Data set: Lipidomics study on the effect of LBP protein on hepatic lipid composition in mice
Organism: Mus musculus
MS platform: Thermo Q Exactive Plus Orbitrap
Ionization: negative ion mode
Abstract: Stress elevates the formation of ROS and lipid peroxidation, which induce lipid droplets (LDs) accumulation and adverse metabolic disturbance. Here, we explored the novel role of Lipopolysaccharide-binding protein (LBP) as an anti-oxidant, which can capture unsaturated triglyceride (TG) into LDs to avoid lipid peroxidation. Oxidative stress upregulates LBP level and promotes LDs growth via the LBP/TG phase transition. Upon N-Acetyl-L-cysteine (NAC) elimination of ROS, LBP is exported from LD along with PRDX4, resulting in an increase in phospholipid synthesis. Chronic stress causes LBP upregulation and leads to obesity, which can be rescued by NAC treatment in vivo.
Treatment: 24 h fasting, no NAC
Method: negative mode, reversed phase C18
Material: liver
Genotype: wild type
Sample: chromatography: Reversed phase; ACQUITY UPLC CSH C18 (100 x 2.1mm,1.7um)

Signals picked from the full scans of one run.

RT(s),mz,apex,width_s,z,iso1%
198,312.2544,1.5e5,10,-,-
198,221.0244,1.4e5,16,-,-
198,650.3662,1.4e5,13,-,-
198,681.4913,1.3e5,10,-,-
198,717.5489,1.3e5,12,-,-
198,409.2362,1.3e5,9,-,-
198,437.2677,1.3e5,10,-,-
198,458.8617,1.3e5,18,-,-
198,456.1141,1.2e5,21,-,-
198,353.1999,1.1e5,16,-,-
198,711.4519,1.1e5,13,-,-
198,414.1268,1.1e5,26,-,-
198,441.1185,1.0e5,16,-,-
198,398.8864,9.9e4,17,-,-
198,465.2251,9.8e4,8,-,-
198,319.2278,9.6e4,31,-,-
198,535.1555,9.3e4,16,-,-
198,828.5007,9.2e4,15,-,-
198,528.3090,9.0e4,12,-,-
198,489.3046,8.8e4,8,-,-
198,546.2818,8.5e4,16,-,-
198,526.8490,8.3e4,19,-,-
198,327.2175,8.3e4,19,-,-
198,833.4988,8.2e4,9,-,-
198,457.3167,7.9e4,8,-,-
198,287.2226,7.5e4,15,-,-
198,791.5398,6.3e4,16,-,-
199,408.1609,6.7e5,17,1,26
199,378.9184,6.5e5,27,-,-
199,208.0645,6.1e5,14,-,-
199,249.9778,6.0e5,14,-,-
199,310.9309,4.1e5,30,-,-
199,446.3278,4.0e5,10,1,31
199,304.9138,3.7e5,34,-,-
199,508.8764,2.6e5,18,-,-
199,826.4881,2.1e5,17,-,-
199,597.1104,2.0e5,9,1,40
199,311.2226,1.6e5,31,-,-
199,285.2069,1.5e5,40,-,-
199,509.3299,1.3e5,9,-,-
199,288.9364,1.3e5,24,-,-
199,531.2764,1.2e5,13,-,-
199,221.1543,1.2e5,40,-,-
199,419.2570,1.2e5,16,-,-
199,530.8669,1.2e5,21,-,-
199,404.8824,1.1e5,10,-,-
199,619.2898,1.0e5,8,-,-
199,296.2312,1.0e5,23,-,-
199,344.8645,1.0e5,15,-,-
199,396.2440,9.9e4,10,-,-
199,311.2017,9.7e4,39,-,-
199,322.8865,9.1e4,23,-,-
199,493.2423,8.8e4,13,-,-
199,794.5348,7.9e4,11,-,-
199,655.4763,6.6e4,9,-,-
200,631.4758,8.4e5,10,1,37
200,565.3600,4.9e5,10,-,-
200,532.3021,4.8e5,10,1,24
200,397.2394,4.3e5,10,1,26
200,384.3119,3.8e5,10,1,18
200,446.9059,3.7e5,34,-,-
200,248.9609,3.3e5,25,-,-
200,325.2383,3.0e5,16,1,28
200,384.9353,2.7e5,28,-,-
200,396.8908,2.3e5,18,-,-
200,233.9298,2.2e5,14,-,-
200,418.3327,2.0e5,8,-,-
200,391.2255,2.0e5,24,-,-
200,422.2887,1.8e5,12,-,-
200,436.3196,1.7e5,9,-,-
200,945.6326,1.7e5,8,1,66
200,491.1900,1.7e5,17,-,-
200,267.1435,1.7e5,25,-,-
200,752.4507,1.5e5,9,-,-
200,700.4010,1.3e5,12,1,59
200,589.3349,1.3e5,14,-,-
200,293.2120,1.2e5,17,-,-
200,640.4025,1.1e5,16,-,-
200,430.3326,1.1e5,9,-,-
200,315.2540,1.0e5,28,-,-
200,632.3197,1.0e5,17,-,-
200,522.3569,9.7e4,8,-,-
200,862.5081,8.7e4,14,-,-
200,540.3550,8.2e4,17,-,-
200,388.2528,8.0e4,14,-,-
200,405.2658,7.8e4,14,-,-
200,723.4977,7.7e4,9,-,-
200,509.2881,7.7e4,10,-,-
200,514.2841,7.4e4,20,-,-
200,785.5361,6.8e4,12,-,-
200,203.0597,6.3e4,12,-,-
200,688.5211,6.1e4,8,-,-
200,397.2257,5.8e4,10,-,-
201,689.5174,3.7e5,9,1,40
201,514.8933,3.5e5,23,-,-
201,440.8888,3.5e5,21,-,-
201,490.3300,3.4e5,11,-,-
201,368.2627,3.2e5,10,1,36
201,663.5028,3.2e5,12,1,34
201,865.7117,2.5e5,10,1,55
